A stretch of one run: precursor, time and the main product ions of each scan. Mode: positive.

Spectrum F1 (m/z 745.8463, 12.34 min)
MZ	Height
115.074	34
175.133	57
233.177	59
244.161	34
273.178	28
302.207	31
380.243	44
389.254	35
409.263	65
438.279	40
438.793	32
467.309	56
467.804	60
496.325	51
496.833	39
505.332	55
525.848	33
554.366	55
563.379	60
621.414	67
622.422	27
679.473	37
680.467	51
737.493	57
738.507	27
742.580	68
743.582	66
745.851	100

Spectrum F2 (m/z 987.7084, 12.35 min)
MZ	Height
99.078	14
115.075	22
117.089	21
157.128	17
158.125	18
175.131	60
186.120	13
197.113	17
215.148	13
215.163	18
233.173	28
244.163	30
273.190	14
302.204	15
367.263	16
386.782	22
407.306	13
563.375	14
621.415	19
737.493	15
738.530	12
791.592	12
795.564	17
979.190	12
984.730	17
985.230	16
985.733	21
987.713	100

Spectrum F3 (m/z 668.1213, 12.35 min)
MZ	Height
157.129	20
175.132	23
186.122	25
215.142	15
226.948	32
233.179	28
234.176	14
244.165	36
331.216	16
371.241	28
380.245	14
389.248	19
390.252	23
409.272	14
438.289	19
447.290	84
448.288	14
467.315	22
496.331	37
505.326	59
525.340	14
561.373	20
563.373	25
621.428	29
664.552	43
665.561	78
666.563	26
668.122	100

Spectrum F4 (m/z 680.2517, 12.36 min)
MZ	Height
117.091	2
121.084	2
183.207	2
197.034	2
226.947	3
255.228	2
262.250	2
270.245	3
283.265	5
284.261	2
285.265	3
291.214	3
293.169	2
295.241	2
337.104	46
338.105	11
361.232	2
365.136	100
365.197	3
366.140	28
407.204	2
631.460	2
664.619	3
676.598	2
677.561	8
678.456	2
678.500	2
678.593	2

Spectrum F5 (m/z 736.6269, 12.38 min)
MZ	Height
115.075	5
117.082	4
125.096	4
157.122	4
175.132	7
184.073	100
185.074	9
215.175	8
226.950	4
231.159	3
233.170	10
255.231	98
256.236	24
283.267	4
297.274	9
299.257	3
302.210	5
380.243	5
387.303	3
389.252	5
411.356	3
419.244	4
447.294	7
467.304	3
612.928	3
621.419	3
733.557	6
734.586	9

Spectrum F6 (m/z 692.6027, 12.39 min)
MZ	Height
93.071	4
127.150	4
177.109	7
206.124	4
207.144	4
231.130	3
255.232	100
256.231	17
257.251	4
269.139	4
271.263	7
283.262	13
284.258	4
293.169	4
295.179	4
297.283	4
307.282	4
359.210	4
409.270	4
565.065	4
622.516	8
632.932	4
667.399	5
667.782	10
668.129	7
689.540	9
690.557	7
692.610	14

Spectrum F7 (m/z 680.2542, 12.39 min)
MZ	Height
81.071	3
95.082	2
135.077	2
190.016	3
199.167	2
215.163	2
226.950	3
243.095	3
260.236	3
263.242	2
280.260	2
283.264	12
284.264	5
299.208	3
337.104	44
338.104	10
339.111	3
352.368	2
365.135	100
366.136	18
367.140	5
395.304	2
595.502	3
613.459	2
662.644	2
664.636	2
677.569	4
678.594	3

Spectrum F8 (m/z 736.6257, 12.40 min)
MZ	Height
87.038	4
99.076	4
117.091	7
175.134	10
177.127	6
184.072	100
185.083	4
196.154	4
203.179	4
226.954	10
233.173	4
255.231	77
256.234	8
283.263	23
284.276	4
297.276	13
299.730	4
339.315	4
427.316	4
438.298	4
447.299	9
467.295	4
563.367	4
564.368	4
733.458	4
733.582	5
734.571	9
736.633	8

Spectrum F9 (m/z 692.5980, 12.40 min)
MZ	Height
99.075	4
196.136	4
216.914	3
226.953	5
229.164	4
241.215	3
255.230	100
255.269	4
256.235	17
281.127	4
283.259	17
284.268	5
293.168	4
297.274	9
311.288	3
324.007	4
355.283	4
395.226	4
411.277	3
420.882	3
556.475	3
622.536	6
627.430	8
667.457	5
667.782	5
689.546	5
690.582	3
692.594	8

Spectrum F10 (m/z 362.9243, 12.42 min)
MZ	Height
90.978	20
92.980	15
97.115	13
105.001	11
105.035	100
158.962	11
163.074	90
164.076	19
165.078	18
185.117	16
226.945	9
239.184	9
241.159	8
243.099	44
244.092	13
278.134	9
305.137	14
320.075	8
361.141	24

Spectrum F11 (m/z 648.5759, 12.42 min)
MZ	Height
137.106	2
159.077	2
161.078	2
161.145	2
169.108	2
175.128	3
189.128	2
241.101	2
255.231	49
255.270	2
256.236	11
283.265	2
284.265	2
291.183	2
297.271	4
309.279	2
311.194	2
311.271	2
337.102	100
338.105	11
384.372	2
513.418	3
555.385	2
578.517	2
580.481	3
623.436	2
645.489	4
646.510	2

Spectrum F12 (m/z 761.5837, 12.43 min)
MZ	Height
87.045	9
117.091	6
151.109	6
157.121	10
159.145	9
175.132	11
177.195	9
184.073	100
196.139	9
233.174	10
241.216	6
247.833	6
281.246	10
309.276	9
310.278	6
313.715	7
385.291	7
445.277	6
447.290	15
465.330	7
503.312	11
564.396	8
679.457	7
757.554	8
757.612	6
759.543	20
759.582	20
761.589	52

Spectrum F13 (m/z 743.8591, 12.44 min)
MZ	Height
99.079	15
115.074	17
117.091	52
157.122	51
175.135	48
186.123	36
215.144	19
233.172	100
244.169	15
273.185	22
291.216	33
302.205	20
302.711	18
371.232	15
389.248	26
409.262	35
447.291	55
467.307	29
496.324	29
505.330	50
506.334	16
525.846	14
563.374	56
621.422	38
679.456	48
680.460	33
737.504	40
741.580	89

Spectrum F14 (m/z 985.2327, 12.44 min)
MZ	Height
87.042	25
99.080	36
117.091	43
157.120	32
158.124	22
159.137	43
175.132	84
186.122	23
204.159	21
215.158	29
233.173	100
234.178	23
235.159	24
244.161	49
245.168	20
273.187	62
291.214	23
302.204	38
349.261	28
407.302	21
425.316	20
447.314	25
505.340	22
563.373	22
677.446	25
679.461	25
737.496	33
985.234	65

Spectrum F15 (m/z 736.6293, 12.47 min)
MZ	Height
95.051	4
115.073	4
117.090	5
119.081	4
124.996	4
137.105	6
157.126	3
175.132	11
175.189	3
177.104	3
184.073	100
189.161	5
233.172	3
255.231	68
256.234	12
257.245	6
283.260	4
297.270	8
339.315	4
411.364	5
447.285	6
455.304	3
496.345	3
496.827	4
677.484	4
733.609	4
734.565	5
736.635	9

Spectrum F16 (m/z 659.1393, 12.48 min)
MZ	Height
90.062	12
117.090	42
157.108	10
175.130	28
233.175	50
244.156	9
283.260	19
284.260	14
309.236	9
309.276	100
310.281	45
311.297	30
312.294	10
331.203	9
389.249	15
397.341	9
413.310	9
447.303	14
448.299	9
473.876	10
505.339	16
563.401	15
564.379	11
621.405	11
655.527	20
656.494	13
656.534	22
657.507	23

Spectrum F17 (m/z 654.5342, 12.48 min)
MZ	Height
73.027	8
93.068	5
119.088	5
139.078	5
154.092	5
175.130	8
193.192	4
201.157	5
226.945	7
251.074	4
261.226	6
267.152	5
277.177	7
309.277	47
337.103	100
338.108	75
339.117	7
343.228	12
344.228	9
453.848	5
482.322	5
505.334	5
619.412	7
651.370	5
651.555	21
651.954	7
652.567	10
654.534	53

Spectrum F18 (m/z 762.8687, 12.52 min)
MZ	Height
87.045	9
115.077	24
117.089	18
157.121	8
158.968	7
175.132	25
184.073	100
185.071	7
195.807	6
226.949	12
233.174	18
234.176	8
253.187	6
291.213	7
331.224	8
367.355	11
389.246	10
427.286	7
445.231	7
483.352	8
505.327	7
518.352	7
525.343	9
563.377	7
697.428	7
759.601	13
760.583	43
760.689	16

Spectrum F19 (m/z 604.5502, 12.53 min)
MZ	Height
85.104	6
113.130	6
133.098	5
149.133	5
161.098	5
175.111	8
178.130	7
210.992	4
227.205	6
255.231	100
256.236	19
257.230	14
261.103	6
261.142	6
283.257	4
285.271	5
310.282	4
317.206	9
320.226	5
365.132	13
366.139	7
427.299	5
446.726	6
474.321	6
515.986	4
525.355	10
601.409	5
602.474	11

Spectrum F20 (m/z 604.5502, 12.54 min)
MZ	Height
106.077	6
133.118	11
134.085	6
173.129	7
177.115	9
177.135	6
197.091	7
203.212	6
232.907	10
249.141	9
255.231	100
255.273	8
256.235	18
257.221	9
261.145	11
263.166	7
264.164	12
266.182	6
268.955	7
292.192	7
309.280	6
337.106	7
365.135	12
366.136	13
447.293	6
448.283	8
560.493	6
585.440	6

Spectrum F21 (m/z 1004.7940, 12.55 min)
MZ	Height
117.093	10
157.108	10
159.143	7
217.196	8
218.916	7
243.947	7
309.279	100
336.292	10
337.102	19
339.116	8
339.266	8
343.282	7
353.315	10
365.156	7
430.922	15
468.866	7
494.434	8
498.907	8
523.135	7
543.416	10
686.458	9
704.616	7
795.496	7
801.553	6
973.682	9
1002.709	13
1002.829	7
1004.787	35

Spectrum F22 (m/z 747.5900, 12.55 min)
MZ	Height
154.121	10
157.104	15
195.126	10
226.956	15
283.265	10
311.293	13
337.184	10
351.216	30
352.204	11
365.132	10
381.242	10
400.257	10
463.328	10
496.330	13
496.828	14
497.327	14
526.860	14
641.960	9
667.447	11
679.466	13
718.019	12
744.628	14
744.846	87
745.177	98
745.518	100
745.584	24
745.843	40
747.595	64

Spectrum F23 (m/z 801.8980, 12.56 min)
MZ	Height
115.075	39
117.091	74
157.121	49
175.132	100
176.134	24
197.112	18
215.147	18
224.168	18
233.173	81
273.194	23
291.217	18
302.207	25
389.257	28
409.268	27
438.287	31
438.786	19
447.295	47
467.309	22
505.336	64
621.422	20
622.431	19
679.467	40
680.464	17
690.477	17
737.493	28
795.544	47
796.548	21
799.610	43

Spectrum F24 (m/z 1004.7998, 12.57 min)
MZ	Height
83.049	6
90.978	8
149.045	6
171.132	5
203.111	7
224.132	6
226.949	6
279.191	5
309.278	100
310.282	13
337.107	19
338.103	8
349.277	5
384.233	7
431.354	6
447.284	5
457.358	10
509.311	5
701.501	6
713.821	7
732.641	5
745.469	5
769.767	6
803.539	5
866.671	7
870.648	6
1002.736	10
1004.810	19

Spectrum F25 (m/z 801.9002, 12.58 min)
MZ	Height
101.096	22
115.075	32
117.090	28
157.122	43
159.135	18
175.132	81
215.128	25
233.172	100
244.166	27
267.179	21
282.186	18
291.214	32
302.206	21
349.264	21
389.250	22
438.796	22
447.288	36
496.822	21
543.887	21
564.376	23
583.897	19
619.407	19
621.422	22
679.468	25
737.505	22
795.541	40
799.631	40
800.252	19

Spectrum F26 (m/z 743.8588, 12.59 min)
MZ	Height
115.075	22
117.090	62
157.120	17
159.139	13
175.132	48
184.072	15
233.174	37
244.163	17
255.155	18
286.861	16
302.707	18
332.228	16
409.269	28
438.292	17
447.291	40
505.338	18
554.373	23
563.387	22
583.384	14
621.414	15
622.425	15
679.463	32
680.465	15
737.497	35
738.517	14
740.620	17
741.584	100
741.663	20

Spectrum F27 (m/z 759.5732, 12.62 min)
MZ	Height
117.088	18
157.119	22
159.139	12
175.131	45
184.073	100
185.072	9
186.120	12
233.176	9
309.275	7
331.219	7
341.210	8
380.231	7
389.256	10
390.250	9
438.287	20
447.291	20
463.846	7
467.313	8
484.819	7
562.358	7
563.375	14
581.433	7
679.459	14
697.476	14
737.504	19
756.552	29
757.549	37
759.576	18

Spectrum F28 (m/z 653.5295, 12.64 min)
MZ	Height
90.978	2
98.107	3
115.076	2
116.075	2
151.115	3
153.089	3
157.118	3
158.965	3
209.119	3
245.229	3
256.236	2
283.263	4
284.266	3
308.273	3
317.175	5
320.725	2
337.102	100
338.107	19
339.103	3
342.721	3
344.217	4
365.135	2
515.419	2
574.879	3
650.538	5
651.436	4
651.550	7
653.531	66

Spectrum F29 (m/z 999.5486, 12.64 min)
MZ	Height
309.277	2
327.087	1
337.103	100
337.237	2
338.106	23
339.110	3
352.904	1
365.132	2
685.430	10
686.433	4
864.656	1
997.720	2

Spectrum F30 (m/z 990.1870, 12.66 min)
MZ	Height
115.074	17
117.089	28
157.120	18
159.137	12
175.133	16
186.126	13
197.118	11
215.160	17
233.173	20
244.168	27
293.203	12
325.196	16
360.255	15
445.276	11
447.300	14
476.336	11
505.339	18
563.374	13
621.409	19
679.457	22
685.424	12
737.506	21
795.553	15
853.592	12
987.204	72
987.713	100
988.218	44
990.186	94

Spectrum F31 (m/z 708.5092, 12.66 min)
MZ	Height
125.131	7
153.086	8
158.961	9
283.262	9
297.168	10
311.300	8
365.133	78
366.137	30
367.151	11
439.201	15
495.259	41
496.264	6
513.423	6
551.327	100
552.339	19
595.450	7
607.391	84
608.389	33
609.392	9
619.427	6
663.451	58
664.452	35
666.483	7
686.124	10
686.818	7
705.480	10
705.557	10
705.601	13

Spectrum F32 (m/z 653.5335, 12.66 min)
MZ	Height
99.045	3
123.116	3
131.073	3
139.109	3
167.106	6
195.102	11
213.109	3
245.156	3
255.223	5
256.235	6
257.240	3
264.271	3
277.176	4
283.263	3
292.222	3
315.153	5
317.168	4
326.299	3
331.204	3
337.105	100
338.109	15
339.110	11
343.220	6
583.399	4
587.381	4
651.452	7
651.539	18
653.531	83

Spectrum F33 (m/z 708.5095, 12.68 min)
MZ	Height
189.127	7
233.151	7
255.239	7
283.210	8
297.162	8
337.106	9
365.135	100
366.140	23
371.176	7
439.201	14
440.206	8
495.268	67
496.271	20
512.370	7
551.328	82
552.328	49
553.322	9
571.375	7
607.386	88
608.397	26
663.451	62
664.452	23
665.470	9
667.786	6
686.422	7
705.582	13
706.634	7
706.997	8

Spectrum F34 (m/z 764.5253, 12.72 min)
MZ	Height
99.080	26
100.110	44
117.092	53
157.123	30
175.134	25
184.071	82
235.161	40
244.163	34
273.188	57
371.235	29
389.259	35
445.296	32
447.293	33
467.290	29
505.325	31
525.356	47
554.369	33
563.378	37
621.411	41
622.425	30
663.447	44
679.458	50
680.460	31
760.574	33
761.591	75
762.561	100
762.873	26
764.536	86

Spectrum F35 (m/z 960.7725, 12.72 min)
MZ	Height
115.112	4
121.101	3
161.097	3
174.948	4
178.109	3
211.145	5
226.953	14
248.184	4
271.263	3
283.267	4
307.266	6
309.279	100
310.280	15
351.290	4
352.908	5
441.362	3
475.346	3
497.391	3
589.449	3
611.391	4
624.476	3
697.459	4
756.555	5
757.551	3
892.995	4
894.695	3
958.632	4
960.775	21

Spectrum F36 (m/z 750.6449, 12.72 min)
MZ	Height
121.102	9
151.148	8
165.088	7
175.132	13
215.147	8
216.920	12
237.148	8
258.161	12
262.254	10
269.246	16
270.985	7
283.261	100
284.267	30
285.271	13
301.281	10
311.300	12
335.205	7
338.158	7
380.309	8
407.331	8
446.275	10
473.310	10
501.394	9
503.324	8
747.591	47
748.538	8
748.590	29
748.642	19

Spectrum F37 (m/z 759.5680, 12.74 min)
MZ	Height
97.077	17
108.086	13
115.075	22
117.090	22
157.119	31
175.131	43
184.073	100
233.175	45
302.215	9
367.354	11
389.254	21
418.295	9
438.296	27
447.292	24
487.327	11
505.329	25
506.338	12
561.352	16
563.379	14
621.413	13
657.492	11
677.446	12
679.454	25
680.463	10
737.524	13
755.577	14
756.578	31
757.575	23

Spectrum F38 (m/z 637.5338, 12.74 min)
MZ	Height
117.091	7
133.100	8
137.092	7
147.014	6
158.965	8
176.154	5
179.140	9
226.949	13
233.020	7
240.237	7
283.256	25
284.261	7
297.277	6
320.269	5
325.192	13
337.103	13
338.095	6
347.256	6
364.264	6
389.183	6
612.397	6
621.416	6
634.484	6
635.458	8
635.522	21
635.577	8
635.611	13
637.534	100

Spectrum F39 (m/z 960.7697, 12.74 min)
MZ	Height
133.090	6
158.970	5
163.113	3
188.147	4
201.145	3
207.177	3
209.161	4
226.951	7
309.278	100
310.278	14
335.287	3
353.299	8
463.358	3
470.964	3
485.406	3
547.402	4
596.314	3
628.475	3
663.545	4
707.629	3
736.450	3
756.572	3
757.563	4
824.517	3
839.661	3
957.744	5
958.795	4
960.764	23

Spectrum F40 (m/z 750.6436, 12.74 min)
MZ	Height
86.104	6
117.083	5
125.109	7
144.046	9
157.126	8
184.076	6
189.169	6
229.198	5
255.233	8
269.244	15
282.282	5
283.264	100
283.321	6
284.259	17
311.293	9
351.215	8
352.223	5
353.220	6
396.378	5
425.325	7
446.274	13
496.391	6
505.348	10
597.377	7
612.534	7
685.432	5
747.588	17
748.619	11

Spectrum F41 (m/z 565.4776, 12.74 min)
MZ	Height
109.101	6
146.103	6
147.111	5
158.018	5
158.969	6
159.960	5
216.920	5
226.950	29
283.277	10
298.292	6
326.201	5
337.100	4
357.351	5
365.003	5
365.134	5
448.468	4
459.108	4
563.369	6
565.483	100

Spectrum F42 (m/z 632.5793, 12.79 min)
MZ	Height
91.057	7
117.079	10
137.136	9
158.966	28
177.094	14
190.023	8
226.949	14
264.271	13
266.991	8
283.261	100
284.266	20
303.223	9
309.272	14
311.299	9
317.171	13
318.174	10
319.182	21
320.185	9
337.106	9
357.063	9
362.925	9
402.357	8
429.279	8
441.331	8
497.332	10
554.380	9
583.893	8
630.584	8

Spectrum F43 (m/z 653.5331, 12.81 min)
MZ	Height
139.080	5
145.111	2
156.052	2
167.105	5
195.095	3
205.121	3
233.024	2
255.228	5
283.259	4
309.262	3
317.172	4
337.104	100
337.160	3
338.105	36
339.113	4
343.219	3
365.143	2
367.306	3
380.244	2
397.381	3
469.322	2
497.341	2
524.847	3
534.653	3
583.583	3
651.554	22
651.717	4
653.532	61

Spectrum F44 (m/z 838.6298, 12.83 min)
MZ	Height
101.097	9
115.076	18
117.090	31
186.124	22
215.143	9
233.176	13
269.242	12
283.262	32
284.262	10
291.215	9
311.290	32
312.296	9
349.255	10
371.238	12
409.260	9
430.919	13
467.307	25
496.330	24
497.119	9
563.369	10
621.421	16
737.496	14
739.512	11
795.548	14
796.539	12
834.717	8
836.717	13
838.638	100

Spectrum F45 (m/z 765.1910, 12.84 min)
MZ	Height
87.044	37
115.081	45
175.133	95
184.075	98
215.141	62
215.166	61
233.174	96
291.218	59
331.728	43
408.252	38
409.272	64
409.764	55
429.279	37
438.288	42
438.786	60
447.287	69
467.305	72
495.322	39
496.336	70
505.327	66
506.354	40
563.382	78
583.899	39
679.461	80
737.499	84
761.577	69
763.594	72
765.193	100

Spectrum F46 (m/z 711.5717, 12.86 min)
MZ	Height
165.091	7
181.158	8
185.131	8
226.950	18
247.238	7
273.186	11
273.221	8
283.264	10
309.274	12
317.213	10
366.149	25
411.357	9
415.245	8
467.309	12
494.827	9
495.262	15
496.351	9
608.404	8
627.524	7
642.463	17
663.444	13
664.469	9
665.466	9
708.560	10
708.590	10
709.505	13
709.597	18
711.569	100

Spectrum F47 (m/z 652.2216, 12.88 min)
MZ	Height
94.894	1
125.061	2
125.101	1
151.109	2
156.107	1
177.167	2
179.170	1
183.099	3
184.106	2
195.096	4
213.111	4
241.158	2
255.234	9
256.232	3
264.165	2
295.189	6
309.281	2
312.167	1
336.192	2
337.106	100
337.166	2
338.107	17
339.108	3
447.286	1
491.062	1
649.569	2
650.534	2
650.583	1

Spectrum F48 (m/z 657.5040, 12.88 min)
MZ	Height
89.060	10
115.074	7
119.099	9
128.114	7
133.083	18
189.162	12
206.125	7
226.957	7
227.086	8
250.183	7
264.124	6
307.263	8
308.267	7
309.276	54
310.282	9
311.290	10
317.171	100
317.216	6
318.174	19
343.227	15
366.137	6
386.848	8
451.826	8
459.279	7
506.327	7
654.528	18
655.535	13
657.509	25

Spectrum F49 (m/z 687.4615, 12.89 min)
MZ	Height
117.092	5
175.132	6
233.174	12
248.160	4
302.204	5
331.204	6
380.243	4
380.743	5
389.251	10
408.742	5
409.268	8
438.293	5
438.782	10
447.296	13
496.817	4
506.344	6
525.859	6
545.366	5
554.376	5
563.366	6
564.379	6
611.912	4
621.418	11
679.464	8
680.452	4
685.435	100
685.524	6
687.472	17

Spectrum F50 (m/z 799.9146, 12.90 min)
MZ	Height
115.076	51
117.091	88
157.120	61
175.132	100
186.121	37
215.144	49
233.175	100
244.164	52
247.828	25
273.187	23
291.216	53
389.256	26
409.260	24
447.294	35
467.307	29
496.320	23
505.325	38
525.351	31
525.856	23
554.372	28
563.373	41
621.420	33
679.453	26
737.503	32
795.554	27
796.552	26
797.556	32
797.626	33

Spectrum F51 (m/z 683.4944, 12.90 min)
MZ	Height
117.090	71
175.133	72
186.123	32
215.160	31
233.172	82
291.212	38
331.211	38
337.100	28
338.106	32
365.131	37
366.136	44
389.259	39
409.779	24
438.287	36
447.292	44
448.299	20
505.336	46
525.347	22
541.400	20
551.330	37
563.377	45
607.395	67
608.396	33
621.413	35
663.453	95
664.454	100
679.463	38
683.501	26

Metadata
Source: Homo sapiens
Acquired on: maXis
Study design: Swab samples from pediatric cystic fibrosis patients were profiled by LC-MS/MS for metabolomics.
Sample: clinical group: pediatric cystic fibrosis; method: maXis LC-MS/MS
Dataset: Pediatric CF samples
Tags: Cystic fibrosis, pediatric
